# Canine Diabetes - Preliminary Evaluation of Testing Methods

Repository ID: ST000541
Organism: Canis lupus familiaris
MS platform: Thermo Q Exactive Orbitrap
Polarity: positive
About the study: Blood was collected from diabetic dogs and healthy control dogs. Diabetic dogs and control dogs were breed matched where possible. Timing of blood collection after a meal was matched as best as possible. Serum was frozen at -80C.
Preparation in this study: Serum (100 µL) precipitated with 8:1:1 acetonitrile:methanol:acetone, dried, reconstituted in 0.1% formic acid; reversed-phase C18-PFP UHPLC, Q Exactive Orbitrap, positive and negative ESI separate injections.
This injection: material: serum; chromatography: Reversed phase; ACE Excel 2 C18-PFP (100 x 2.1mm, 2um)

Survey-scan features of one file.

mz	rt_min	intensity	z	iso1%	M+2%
182.081	7.07	2.7e5	1	11	-
145.028	7.07	7.9e5	-	-	-
107.049	7.07	3.7e5	1	9	-
165.541	7.08	1.4e6	2	16	-
154.033	7.08	7.6e5	2	13	-
232.057	7.08	2.8e5	1	13	-
126.039	7.08	3.0e5	-	-	-
113.060	7.09	6.9e5	1	6	-
82.022	7.09	3.6e5	-	-	-
160.097	7.10	1.3e6	1	8	-
140.552	7.10	2.7e5	-	-	-
142.086	7.10	2.2e5	-	-	-
229.118	7.11	1.8e5	1	15	-
244.154	7.12	3.1e5	1	13	-
172.096	7.12	4.2e5	1	10	-
194.078	7.12	4.1e5	1	6	-
156.102	7.12	2.0e5	-	-	-
247.128	7.13	6.4e5	1	13	6
82.022	7.13	4.1e5	-	-	-
230.138	7.13	1.9e5	1	12	-
88.076	7.15	2.2e5	-	-	-
261.144	7.16	3.1e5	1	12	-
302.195	7.16	2.0e5	1	17	-
167.557	7.17	2.1e5	-	-	-
227.138	7.18	3.8e5	1	11	-
249.120	7.18	2.7e5	1	12	-
211.107	7.18	2.2e5	1	9	-
175.123	7.18	1.9e5	1	14	-
158.038	7.19	5.2e5	-	-	-
130.050	7.19	5.2e5	1	6	-
178.551	7.19	5.0e5	2	16	-
258.076	7.19	3.2e5	-	-	-
167.043	7.19	3.1e5	2	12	-
231.170	7.19	5.6e5	1	14	-
97.514	7.19	3.3e5	-	-	-
247.128	7.20	2.2e5	-	-	-
83.517	7.21	1.8e5	-	-	-
141.091	7.23	3.3e5	1	10	-
181.083	7.24	3.5e5	1	8	-
218.039	7.24	2.0e5	2	22	-
227.138	7.24	2.2e5	1	11	-
89.507	7.24	1.0e6	-	-	-
298.005	7.26	3.2e5	1	11	-
144.081	7.26	2.8e5	-	-	-
83.517	7.26	1.7e5	-	-	-
192.068	7.27	3.7e5	1	10	-
89.507	7.28	9.9e5	-	-	-
158.117	7.28	3.5e5	1	8	-
171.112	7.29	2.3e5	-	-	-
244.154	7.30	5.2e5	1	13	-
144.982	7.31	5.7e5	1	5	45
88.023	7.31	2.2e5	-	-	-
91.524	7.31	1.8e5	-	-	-
127.039	7.31	2.8e5	-	-	-
77.999	7.31	1.8e5	-	-	-
83.517	7.31	1.8e5	-	-	-
305.156	7.32	8.0e5	1	15	-
283.174	7.32	6.1e5	1	13	-
328.232	7.32	2.0e5	1	15	-
161.064	7.32	1.8e5	2	16	-
151.131	7.34	2.4e5	-	-	-
192.138	7.35	5.3e5	1	13	-
82.022	7.35	4.7e5	-	-	-
89.507	7.36	1.0e6	-	-	-
232.154	7.36	7.7e5	1	12	-
175.047	7.36	2.2e5	-	-	-
102.006	7.36	1.7e5	-	-	-
181.072	7.37	2.1e5	-	-	-
225.109	7.38	1.7e5	1	15	-
255.133	7.38	5.2e5	1	12	-
236.127	7.38	2.0e5	1	17	-
83.517	7.39	1.7e5	-	-	-
195.065	7.40	2.1e5	1	11	-
82.022	7.41	4.6e5	-	-	-
258.169	7.41	3.9e5	1	15	-
367.149	7.41	2.3e5	1	25	-
188.128	7.42	3.7e5	1	11	-
143.073	7.43	9.6e5	1	7	-
189.525	7.43	4.8e5	2	14	-
180.519	7.43	4.8e5	2	18	-
201.033	7.43	3.8e5	2	16	-
160.075	7.43	4.5e5	1	13	-
262.014	7.43	4.1e5	1	14	-
192.069	7.43	2.4e5	-	-	-
144.081	7.43	9.6e5	1	12	-
224.068	7.43	8.7e5	1	14	-
279.079	7.44	3.2e5	1	15	-
307.977	7.46	2.5e5	1	12	-
223.107	7.46	3.2e5	1	15	-
231.170	7.46	1.9e5	1	19	-
136.112	7.46	4.0e5	1	11	-
140.528	7.47	4.2e5	-	-	-
77.999	7.47	1.8e5	-	-	-
152.036	7.47	1.3e6	2	15	-
206.044	7.48	2.3e5	1	10	-
132.081	7.48	8.0e5	1	9	-
83.517	7.48	1.8e5	-	-	-
216.069	7.49	2.0e5	-	-	-
179.068	7.50	2.0e5	-	-	-
102.061	7.50	2.0e5	-	-	-
281.113	7.51	2.1e5	1	16	-
102.008	7.51	1.9e5	-	-	-
89.507	7.51	1.1e6	-	-	-
83.517	7.51	1.7e5	-	-	-
158.117	7.51	1.7e5	-	-	-
183.112	7.52	7.3e5	1	11	-
243.182	7.52	4.2e5	1	6	-
73.065	7.52	2.4e5	-	-	-
211.107	7.52	2.0e5	-	-	-
349.182	7.53	4.5e5	1	17	-
327.200	7.53	3.5e5	1	19	-
180.099	7.54	3.2e5	1	9	-
217.097	7.54	2.5e5	1	15	-
83.517	7.54	1.9e5	-	-	-
216.101	7.55	1.8e5	1	19	-
92.522	7.55	5.8e5	-	-	-
99.014	7.55	2.9e5	-	-	-
145.035	7.56	1.3e6	-	-	-
296.160	7.56	2.5e5	1	17	-
166.144	7.56	2.3e5	-	-	-
102.006	7.56	1.9e5	-	-	-
179.072	7.56	3.4e5	2	21	-
131.107	7.56	2.3e5	1	11	-
128.049	7.56	1.8e5	-	-	-
89.507	7.57	1.1e6	-	-	-
171.993	7.57	5.8e5	-	-	-
210.112	7.57	3.1e5	1	14	-
123.049	7.57	2.5e5	-	-	-
117.091	7.57	2.1e5	-	-	-
109.521	7.57	2.0e5	-	-	-
77.999	7.57	1.9e5	-	-	-
83.517	7.57	1.8e5	-	-	-
224.091	7.58	4.1e5	1	13	-
194.175	7.58	2.5e5	-	-	-
88.076	7.58	2.2e5	-	-	-
215.125	7.58	1.9e5	-	-	-
82.022	7.58	4.7e5	-	-	-
211.107	7.59	2.0e5	-	-	-
183.112	7.60	8.6e5	1	10	-
169.086	7.60	1.8e5	-	-	-
74.022	7.61	2.7e5	-	-	-
261.122	7.62	1.4e6	1	13	-
230.097	7.62	1.0e6	1	18	-
79.018	7.62	8.5e5	-	-	-
207.110	7.62	5.4e5	-	-	-
249.060	7.62	4.1e5	-	-	-
360.201	7.62	2.1e5	-	-	-
84.064	7.62	7.8e5	-	-	-
151.544	7.62	6.4e5	-	-	-
162.110	7.62	4.1e5	-	-	-
190.083	7.62	3.9e5	-	-	-
651.223	7.62	2.6e5	-	-	-
74.023	7.63	1.4e6	1	10	-
447.132	7.63	5.6e5	1	16	-
204.785	7.63	4.7e5	-	-	-
206.020	7.63	3.5e5	-	-	-
143.072	7.63	1.3e6	1	11	-
221.092	7.63	8.1e5	-	-	-
170.060	7.63	7.6e5	-	-	-
205.404	7.63	7.2e5	-	-	-
204.090	7.63	4.6e5	-	-	-
142.065	7.63	3.7e5	-	-	-
237.086	7.63	3.7e5	-	-	-
346.154	7.63	3.7e5	-	-	-
206.176	7.63	3.6e5	-	-	-
77.038	7.63	3.5e5	-	-	-
157.076	7.63	3.3e5	-	-	-
219.075	7.63	2.7e5	-	-	-
163.094	7.63	2.2e5	-	-	-
115.053	7.63	7.6e5	-	-	-
224.070	7.63	5.8e5	-	-	-
203.082	7.63	4.7e5	-	-	-
151.035	7.63	4.4e5	-	-	-
281.113	7.63	3.4e5	-	-	-
134.093	7.63	2.3e5	-	-	-
158.084	7.63	2.3e5	-	-	-
89.038	7.63	2.2e5	-	-	-
243.053	7.64	7.8e5	-	-	-
142.539	7.64	4.3e5	-	-	-
158.059	7.64	2.7e5	-	-	-
305.021	7.64	2.6e5	-	-	-
173.071	7.64	2.4e5	-	-	-
431.168	7.64	1.8e5	-	-	-
163.052	7.64	1.3e6	2	19	-
168.016	7.64	3.6e5	-	-	-
70.012	7.65	1.3e6	-	-	-
111.541	7.65	9.1e5	-	-	-
217.096	7.65	9.1e5	1	11	-
88.023	7.65	2.6e5	-	-	-
101.528	7.65	2.0e5	-	-	-
108.536	7.65	1.9e5	-	-	-
138.055	7.65	1.1e6	-	-	-
120.044	7.65	8.9e5	1	4	-
79.018	7.65	8.4e5	-	-	-
113.035	7.65	3.0e5	-	-	-
314.086	7.65	2.5e5	-	-	-
89.507	7.65	1.2e6	-	-	-
215.125	7.65	3.1e5	-	-	-
113.963	7.66	3.1e5	-	-	-
102.062	7.66	1.9e5	-	-	-
